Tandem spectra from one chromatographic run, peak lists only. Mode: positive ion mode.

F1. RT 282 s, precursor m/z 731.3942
{"peak_mz": [111.0536, 111.0905, 184.0705, 340.3059, 341.3042, 392.2882, 393.2991, 590.5681, 621.3115, 643.2946, 731.3928], "rel_int": [21, 494, 137, 14, 13, 47, 20, 37, 24, 13, 999]}

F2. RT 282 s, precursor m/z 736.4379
{"peak_mz": [115.0919, 116.0683, 116.1062, 116.1418, 184.0702, 185.0828, 186.0784, 313.2819, 510.1844, 547.4543, 551.4545, 565.2420, 565.2957, 595.4979, 621.3038, 622.3157, 623.3156, 654.4488, 701.5788, 718.2737, 719.4761, 736.4413], "rel_int": [9, 6, 28, 247, 29, 9, 7, 18, 6, 12, 19, 16, 6, 6, 60, 47, 128, 14, 7, 28, 11, 999]}

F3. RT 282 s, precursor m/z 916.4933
{"peak_mz": [509.1824, 565.2465, 621.3102, 638.3351, 916.4875], "rel_int": [43, 90, 999, 458, 123]}

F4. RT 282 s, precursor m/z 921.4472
{"peak_mz": [301.1404, 643.2921, 921.4449], "rel_int": [176, 999, 704]}

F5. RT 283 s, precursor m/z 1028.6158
{"peak_mz": [391.2818, 509.1820, 565.2461, 621.3102, 638.3364, 1028.6156], "rel_int": [26, 32, 65, 999, 439, 183]}

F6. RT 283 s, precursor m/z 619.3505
{"peak_mz": [557.2122, 566.3264, 602.4893], "rel_int": [721, 969, 999]}

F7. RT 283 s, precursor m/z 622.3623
{"peak_mz": [215.1424, 216.1462, 223.0517, 224.0551, 241.0623, 271.2057, 272.2090, 279.1146, 280.1181, 335.1776, 336.1807, 397.0598, 398.0631, 433.1544, 434.1581, 453.1229, 454.1271, 509.1859, 510.1889, 565.2480, 566.2512, 620.3328], "rel_int": [65, 51, 204, 113, 33, 124, 155, 195, 160, 179, 226, 51, 63, 75, 93, 225, 338, 502, 999, 198, 852, 58]}

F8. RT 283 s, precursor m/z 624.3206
{"peak_mz": [223.0514, 224.0545, 225.0581, 272.2069, 273.2123, 279.1139, 280.1170, 281.1213, 336.1782, 337.1834, 338.1821, 399.0659, 435.1580, 454.1281, 455.1274, 456.1317, 510.1898, 511.1888, 512.1924, 567.2484, 568.2576, 624.3196], "rel_int": [15, 18, 12, 14, 12, 10, 17, 17, 17, 19, 9, 9, 14, 12, 30, 36, 33, 113, 166, 47, 131, 999]}

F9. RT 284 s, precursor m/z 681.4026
{"peak_mz": [215.1425, 223.0521, 271.2059, 279.1152, 335.1771, 397.0592, 453.1234, 509.1850, 565.2480, 619.3301, 621.3100, 622.3194], "rel_int": [28, 52, 72, 78, 129, 24, 120, 350, 412, 24, 999, 66]}

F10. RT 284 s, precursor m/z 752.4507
{"peak_mz": [86.0953, 115.0871, 132.1149, 132.1372, 593.5382, 621.3235, 711.2111], "rel_int": [33, 25, 71, 999, 23, 35, 30]}

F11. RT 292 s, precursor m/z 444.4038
{"peak_mz": [59.0621, 83.0484, 88.1127, 101.0616, 111.0437, 123.1122, 129.0540, 139.1108, 147.0706, 185.1188, 259.1257, 403.2825, 403.3060, 409.3452, 409.3666, 426.3884, 427.3143, 427.3819, 444.4018], "rel_int": [62, 58, 30, 86, 122, 71, 260, 50, 65, 175, 52, 107, 32, 22, 746, 66, 88, 999, 610]}

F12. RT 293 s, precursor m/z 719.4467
{"peak_mz": [97.0752, 99.0908, 184.0742, 301.1424, 363.3293, 441.2979, 463.3388, 466.0360, 578.4924, 578.5094, 604.5354, 702.5029, 717.1580, 719.4417], "rel_int": [22, 49, 115, 449, 22, 999, 24, 33, 27, 59, 460, 40, 20, 464]}

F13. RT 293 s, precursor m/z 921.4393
{"peak_mz": [301.1401, 506.2005, 643.2924, 921.4414], "rel_int": [275, 22, 999, 931]}

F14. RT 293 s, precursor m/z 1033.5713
{"peak_mz": [413.2671, 643.2926, 1033.5748], "rel_int": [407, 492, 999]}

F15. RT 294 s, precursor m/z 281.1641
{"peak_mz": [121.0276, 122.0286, 123.0311, 149.0225, 150.0255, 151.0275, 205.0838, 206.0871, 207.0892, 281.1646], "rel_int": [42, 38, 25, 517, 748, 999, 39, 70, 198, 217]}

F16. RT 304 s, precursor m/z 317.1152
{"peak_mz": [59.0622, 128.9530, 168.9448, 210.9967, 256.8944, 256.9672, 264.2406, 300.1743, 317.1146], "rel_int": [16, 36, 21, 30, 7, 110, 13, 14, 999]}

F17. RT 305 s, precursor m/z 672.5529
{"peak_mz": [119.0875, 135.0819, 240.2364, 241.2384, 369.2634, 385.3008, 386.3065, 387.2899, 387.3165, 389.2679, 414.3082, 432.3103, 502.3591, 503.3477, 503.3674, 520.3764, 521.3739, 589.1042, 654.5740, 655.4356, 655.4606, 672.5513], "rel_int": [85, 34, 87, 26, 24, 115, 131, 57, 86, 33, 59, 161, 28, 61, 47, 235, 396, 30, 64, 242, 332, 999]}

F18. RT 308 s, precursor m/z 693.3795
{"peak_mz": [59.0627, 88.1120, 184.0688, 301.1369, 301.1641, 302.1418, 303.1451, 308.2819, 313.2781, 413.2511, 413.2687, 413.2940, 414.2704, 415.2666, 415.2843, 578.5184, 578.5765, 633.2557, 658.3602, 691.3345], "rel_int": [61, 93, 71, 168, 29, 167, 154, 29, 29, 55, 280, 22, 839, 449, 88, 999, 40, 28, 43, 44]}

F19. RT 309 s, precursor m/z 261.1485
{"peak_mz": [59.0653, 98.9753, 99.9780, 139.9994, 141.0008, 158.9914, 159.0270, 159.9948, 160.0356, 201.0250, 201.0624], "rel_int": [62, 999, 338, 120, 625, 153, 153, 410, 384, 172, 459]}

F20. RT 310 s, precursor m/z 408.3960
{"peak_mz": [71.0855, 113.1329, 149.0223, 167.0327, 261.1467, 279.1612, 391.2848, 391.3584, 408.3960], "rel_int": [33, 31, 999, 150, 37, 118, 559, 26, 420]}

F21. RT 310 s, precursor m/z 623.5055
{"peak_mz": [81.0718, 119.0875, 120.0909, 147.1221, 159.1165, 273.2125, 437.1239, 455.1440, 455.2179, 472.3526, 511.1784, 511.1999, 550.2286, 566.2392, 567.2468, 567.2579, 588.4617, 606.3141, 606.3362, 606.4261, 623.5008], "rel_int": [6, 19, 17, 6, 6, 10, 10, 10, 13, 10, 40, 28, 14, 15, 11, 46, 7, 92, 8, 182, 999]}

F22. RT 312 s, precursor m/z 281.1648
{"peak_mz": [121.0265, 122.0309, 123.0348, 149.0208, 150.0255, 151.0272, 205.0849, 206.0882, 207.0900, 281.1631], "rel_int": [40, 28, 25, 658, 782, 999, 53, 66, 183, 248]}

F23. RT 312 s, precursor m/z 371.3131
{"peak_mz": [57.0716, 59.0629, 69.0695, 71.0920, 88.1146, 101.0624, 111.0435, 129.0519, 147.0631, 166.9473, 194.9547, 199.1062, 259.1961, 266.9747, 266.9937, 268.9683, 268.9844, 336.2610, 354.2607, 354.3617, 354.3856, 355.0659], "rel_int": [235, 958, 227, 99, 146, 78, 287, 999, 402, 554, 163, 110, 251, 64, 191, 511, 288, 214, 73, 73, 220, 440]}

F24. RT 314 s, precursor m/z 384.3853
{"peak_mz": [62.0612, 71.0902, 79.0577, 88.1177, 95.0890, 109.0981, 112.1128, 288.9345, 296.2896, 301.1439, 302.1428, 310.3143, 323.3322, 366.3226, 366.3433, 366.3789, 367.2651, 367.3637, 384.3883], "rel_int": [25, 6, 5, 6, 8, 9, 10, 5, 7, 12, 42, 50, 7, 11, 6, 13, 10, 115, 999]}

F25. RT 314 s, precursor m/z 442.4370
{"peak_mz": [59.0625, 88.1224, 95.0832, 102.1275, 407.2874, 407.3729, 425.3398, 425.3631, 425.3974, 442.4401], "rel_int": [379, 18, 13, 33, 26, 26, 27, 27, 86, 999]}

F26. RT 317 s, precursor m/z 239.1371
{"peak_mz": [59.0528, 77.0382, 80.9470, 84.0421, 84.0825, 97.0574, 105.0327, 110.0217, 117.0891, 127.0512, 128.0331, 155.0509, 163.0746, 165.0906, 170.0853, 197.0919, 197.1064, 221.1558, 222.1202, 222.1526, 224.1347, 239.1367], "rel_int": [39, 37, 27, 18, 54, 20, 259, 88, 38, 73, 21, 42, 482, 26, 59, 141, 35, 94, 37, 70, 23, 999]}

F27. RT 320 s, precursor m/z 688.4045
{"peak_mz": [149.0248, 167.0354, 279.1534, 280.1623, 295.2249, 391.2716, 392.2818, 392.2945, 393.2902, 503.3107, 547.4498, 547.4646, 571.3784, 573.4987, 585.1915, 586.1859, 586.2050, 628.3463, 630.4466, 670.5328, 671.4860, 688.4044], "rel_int": [40, 36, 52, 39, 32, 25, 40, 77, 94, 36, 50, 38, 144, 36, 27, 128, 86, 41, 520, 66, 24, 999]}

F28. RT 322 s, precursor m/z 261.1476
{"peak_mz": [88.1122, 98.9736, 99.0604, 99.9774, 139.9993, 141.0073, 142.0332, 158.9971, 159.0377, 159.9918, 160.0021, 160.0337, 165.1289, 201.0726, 220.0429, 244.1155], "rel_int": [109, 999, 154, 174, 183, 253, 138, 244, 98, 147, 49, 196, 100, 220, 230, 60]}

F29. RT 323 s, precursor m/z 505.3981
{"peak_mz": [59.0610, 115.0904, 431.3759, 445.3992, 505.3991], "rel_int": [253, 61, 43, 11, 999]}

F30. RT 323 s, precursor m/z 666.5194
{"peak_mz": [184.0758, 415.1823, 590.4625, 608.4626, 621.3474, 649.3461, 666.5198], "rel_int": [31, 21, 31, 726, 999, 28, 222]}

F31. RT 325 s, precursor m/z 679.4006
{"peak_mz": [59.0621, 184.0719, 185.0750, 621.3462, 677.3317], "rel_int": [64, 999, 189, 43, 40]}

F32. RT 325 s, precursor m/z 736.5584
{"peak_mz": [184.0718, 595.4720, 678.5054, 719.5451], "rel_int": [161, 96, 999, 20]}

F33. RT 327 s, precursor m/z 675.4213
{"peak_mz": [184.0721, 493.4767, 657.5443, 675.4241], "rel_int": [103, 8, 16, 999]}

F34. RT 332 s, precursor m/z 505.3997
{"peak_mz": [59.0618, 115.0913, 470.3864, 503.7977, 505.3982], "rel_int": [213, 10, 16, 11, 999]}

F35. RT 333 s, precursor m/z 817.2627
{"peak_mz": [59.0632, 59.0721, 163.1130, 179.1059, 184.0719, 219.1725, 526.2935, 576.2455, 632.5588, 637.6006, 654.6235, 688.3826, 730.5242, 744.4356, 757.4641, 757.4854, 758.4177, 758.4490, 800.4941, 800.5233, 817.2606], "rel_int": [86, 13, 22, 189, 167, 457, 59, 41, 129, 43, 110, 90, 93, 23, 35, 71, 260, 71, 170, 230, 999]}

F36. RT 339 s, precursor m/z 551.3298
{"peak_mz": [327.0772, 383.1411, 439.2031, 495.2657, 551.3309], "rel_int": [192, 295, 809, 525, 999]}

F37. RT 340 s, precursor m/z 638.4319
{"peak_mz": [88.1118, 223.0520, 271.2049, 279.1159, 335.1761, 354.1953, 453.1241, 509.1862, 565.2463, 621.3107, 638.4283], "rel_int": [95, 29, 27, 31, 34, 21, 66, 190, 166, 999, 675]}

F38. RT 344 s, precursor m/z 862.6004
{"peak_mz": [184.0725, 339.2885, 677.5506, 804.5546], "rel_int": [58, 35, 999, 701]}

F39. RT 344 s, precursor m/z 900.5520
{"peak_mz": [531.2209, 601.5213, 603.5385, 695.5022, 717.4858, 840.5425, 841.4804, 897.6772, 900.5543], "rel_int": [7, 39, 19, 6, 113, 6, 112, 5, 999]}

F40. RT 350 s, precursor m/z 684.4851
{"peak_mz": [119.0836, 399.2925, 429.0800, 429.1011, 533.3508, 533.4155, 543.4701, 624.3193, 643.2942, 649.4474, 666.4700, 667.4544, 667.5215, 684.4868], "rel_int": [162, 40, 36, 20, 55, 60, 55, 56, 69, 31, 26, 999, 35, 815]}

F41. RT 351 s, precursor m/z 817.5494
{"peak_mz": [163.1075, 184.0711, 219.1728, 235.1688, 336.1895, 364.1848, 470.2272, 526.2853, 576.2726, 582.3381, 582.3585, 628.5313, 632.3355, 637.5958, 688.3972, 730.5375, 744.4430, 759.5626, 772.5345, 799.6490, 800.5381, 817.5486], "rel_int": [16, 136, 220, 22, 27, 29, 85, 79, 38, 15, 14, 38, 52, 34, 95, 28, 14, 83, 36, 81, 36, 999]}

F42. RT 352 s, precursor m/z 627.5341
{"peak_mz": [149.0734, 203.1794, 267.2698, 269.2257, 341.3047, 395.3153, 420.3848, 497.4141, 609.4659, 625.5403, 627.5344], "rel_int": [5, 11, 6, 10, 155, 11, 20, 141, 68, 10, 999]}

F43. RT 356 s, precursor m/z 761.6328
{"peak_mz": [184.0722, 703.5755], "rel_int": [267, 999]}

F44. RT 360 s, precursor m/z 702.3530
{"peak_mz": [184.0716, 185.0728, 264.2689, 265.2705, 266.2764, 282.2799, 308.2918, 311.2564, 313.2720, 339.2890, 364.2601, 390.2766, 419.2570, 446.2981, 504.5000, 505.4720, 520.5135, 521.5258, 522.5059, 561.4895, 604.5350, 684.5699], "rel_int": [583, 75, 41, 44, 27, 33, 97, 33, 78, 235, 96, 36, 64, 81, 29, 20, 24, 22, 39, 999, 66, 224]}

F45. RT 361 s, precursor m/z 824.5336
{"peak_mz": [184.0717, 222.0129, 551.5023, 564.5333, 603.5359, 625.5174, 626.5948, 627.5345, 628.5434, 639.5363, 644.5863, 653.5354, 662.6019, 662.6308, 683.5517, 706.5521, 723.4922, 754.4313, 806.6548, 807.5729, 821.9192, 824.5458], "rel_int": [18, 34, 15, 8, 34, 48, 10, 12, 6, 143, 19, 8, 6, 6, 6, 12, 26, 6, 28, 6, 7, 999]}

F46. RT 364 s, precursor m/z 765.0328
{"peak_mz": [184.0716, 337.2741, 338.2735, 579.5234, 603.5355, 623.5045, 624.5089, 706.5402, 707.5403, 765.0336], "rel_int": [44, 129, 31, 35, 62, 999, 637, 170, 89, 147]}

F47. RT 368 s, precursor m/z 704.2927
{"peak_mz": [184.0724, 185.0760, 282.2799, 686.5654], "rel_int": [999, 126, 38, 45]}

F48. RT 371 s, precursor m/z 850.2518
{"peak_mz": [184.0724, 223.0640, 267.0006, 281.0515, 297.0843, 341.0175, 355.0682, 371.0985, 429.0868, 445.1209, 503.1053, 519.1421, 577.1306, 587.5413, 651.5298, 651.5582, 665.5463, 732.5577, 763.4617, 806.5583, 815.2128, 850.2535], "rel_int": [25, 27, 22, 55, 34, 52, 251, 216, 111, 129, 42, 34, 16, 13, 35, 16, 181, 177, 13, 13, 126, 999]}

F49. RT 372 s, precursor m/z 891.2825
{"peak_mz": [613.5557, 614.5580, 705.5801, 706.5859, 806.5603, 806.5892, 832.5845, 833.5813, 833.6118, 873.5752, 873.6165, 874.5885, 891.2803], "rel_int": [430, 925, 310, 999, 24, 24, 73, 52, 75, 83, 21, 472, 241]}

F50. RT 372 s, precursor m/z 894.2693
{"peak_mz": [59.0628, 184.0733, 615.5816, 616.5432, 616.5853, 617.5673, 707.5853, 708.5997, 709.5634, 709.5947, 728.5148, 754.5217, 805.0107, 806.5728, 807.5383, 807.5734, 807.6017, 828.5265, 877.5027, 877.5538, 877.5800, 894.2782], "rel_int": [38, 251, 46, 31, 31, 310, 33, 302, 50, 108, 67, 137, 35, 999, 288, 774, 407, 36, 74, 55, 254, 573]}

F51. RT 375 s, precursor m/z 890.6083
{"peak_mz": [613.5532, 630.5565, 705.5806, 792.6608, 807.5683, 810.6781, 830.5292, 832.5857, 873.5859], "rel_int": [387, 50, 999, 57, 65, 24, 24, 119, 146]}

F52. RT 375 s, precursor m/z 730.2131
{"peak_mz": [125.0024, 184.0730, 185.0766, 308.2927, 310.3092, 588.5136, 705.6096, 712.5847], "rel_int": [27, 999, 74, 66, 37, 28, 30, 53]}

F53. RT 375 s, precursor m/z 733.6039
{"peak_mz": [86.0974, 124.9999, 184.0729, 184.9625, 185.0755, 497.3409, 550.4905, 731.2222], "rel_int": [37, 88, 999, 34, 448, 30, 28, 158]}

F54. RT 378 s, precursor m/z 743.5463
{"peak_mz": [184.0725, 185.0746, 262.2528, 528.5072, 530.5295, 545.5098, 546.5225, 549.4810, 563.5269, 564.5323, 571.4639, 600.5092, 601.5073, 602.5131, 628.5377, 695.4698, 708.5786, 725.5755, 726.4985, 726.5872, 732.5560, 733.5606], "rel_int": [691, 84, 179, 53, 34, 106, 333, 44, 119, 70, 49, 80, 85, 425, 366, 135, 999, 337, 34, 979, 876, 57]}

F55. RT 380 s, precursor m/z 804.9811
{"peak_mz": [146.9808, 184.0728, 313.2743, 369.3469, 599.5038, 605.5447, 619.5521, 621.4844, 622.4903, 689.6460, 717.5856, 745.4783, 746.4812, 759.5676], "rel_int": [69, 269, 35, 33, 79, 62, 59, 999, 123, 130, 81, 837, 198, 35]}

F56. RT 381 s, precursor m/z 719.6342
{"peak_mz": [184.0730, 185.0758, 186.0772, 577.5188, 578.5182, 604.5348, 701.5876, 717.3122], "rel_int": [999, 325, 135, 22, 249, 22, 52, 23]}

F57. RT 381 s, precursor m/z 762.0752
{"peak_mz": [86.0963, 125.0010, 184.0725, 185.0744, 186.0773, 187.0787, 577.5189, 582.5606, 620.5270, 759.1721, 760.1326], "rel_int": [24, 29, 999, 258, 163, 50, 231, 21, 24, 25, 43]}

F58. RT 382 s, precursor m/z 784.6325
{"peak_mz": [124.9987, 184.0723, 185.0752, 186.0766, 782.0715], "rel_int": [41, 999, 487, 232, 130]}

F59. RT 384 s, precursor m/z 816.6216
{"peak_mz": [184.0731, 631.5662, 675.5370, 758.5707], "rel_int": [117, 805, 49, 999]}

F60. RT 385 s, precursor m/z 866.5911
{"peak_mz": [184.0720, 681.5817, 808.5851, 866.5946], "rel_int": [22, 999, 189, 753]}

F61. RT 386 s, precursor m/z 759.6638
{"peak_mz": [86.0967, 124.9993, 184.0721, 184.9613, 185.0745, 496.3393, 497.3433, 576.5030, 757.1522], "rel_int": [35, 85, 999, 31, 434, 27, 34, 28, 180]}

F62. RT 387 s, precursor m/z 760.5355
{"peak_mz": [124.9988, 184.0723, 185.0752, 186.0769, 376.2615, 385.2740, 758.1495], "rel_int": [41, 999, 459, 204, 26, 56, 102]}

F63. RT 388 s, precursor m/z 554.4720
{"peak_mz": [135.1172, 255.2056, 257.2076, 257.2165, 283.2300, 311.2595, 337.2754, 339.2805, 339.3000, 519.4392, 537.4457], "rel_int": [21, 46, 51, 46, 109, 188, 94, 21, 21, 999, 55]}

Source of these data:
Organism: Mus musculus
Study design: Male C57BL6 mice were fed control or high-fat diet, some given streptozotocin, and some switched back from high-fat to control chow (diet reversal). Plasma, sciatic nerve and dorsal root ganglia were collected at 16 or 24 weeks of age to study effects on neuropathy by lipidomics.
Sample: treatment: control diet; time: 24 weeks of age; strain: C57BL/6; material: sciatic nerve
Dataset: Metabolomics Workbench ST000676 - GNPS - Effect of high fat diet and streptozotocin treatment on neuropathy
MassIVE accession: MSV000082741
